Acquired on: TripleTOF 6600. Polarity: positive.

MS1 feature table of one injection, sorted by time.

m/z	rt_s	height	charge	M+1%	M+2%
407.210	345	7.0e3	1	21	-
666.373	345	6.1e3	1	29	-
330.625	345	6.0e3	-	-	-
645.273	345	5.9e3	1	31	-
626.299	345	4.6e3	-	-	-
661.243	345	4.2e3	1	31	-
651.288	345	3.7e3	1	33	-
357.174	345	3.5e3	1	20	-
201.121	345	3.5e3	-	-	-
287.101	345	3.3e3	2	32	-
631.295	345	3.1e3	1	28	-
375.184	345	3.0e3	-	-	-
209.759	345	3.0e3	3	33	-
279.115	345	3.0e3	-	-	-
660.237	345	2.9e3	-	-	-
173.126	345	2.7e3	-	-	-
281.165	345	2.6e3	-	-	-
294.133	345	2.5e3	-	-	-
288.153	345	1.9e3	-	-	-
233.148	345	1.8e3	-	-	-
330.128	345	1.8e3	-	-	-
271.635	345	1.8e3	-	-	-
333.125	345	1.8e3	-	-	-
221.766	345	1.8e3	3	39	-
389.200	345	1.6e3	-	-	-
264.066	345	1.6e3	-	-	-
520.293	345	1.5e3	-	-	-
314.614	345	1.5e3	-	-	-
271.126	345	1.4e3	-	-	-
308.137	345	1.2e3	-	-	-
349.596	345	1.2e3	-	-	-
357.583	345	1.2e3	-	-	-
342.112	345	1.1e3	-	-	-
264.619	345	1.1e3	-	-	-
238.620	345	1.0e3	-	-	-
350.099	346	1.9e3	-	-	-
210.437	346	1.8e3	-	-	-
325.138	346	1.7e3	-	-	-
430.223	346	1.7e3	-	-	-
335.121	346	1.5e3	-	-	-
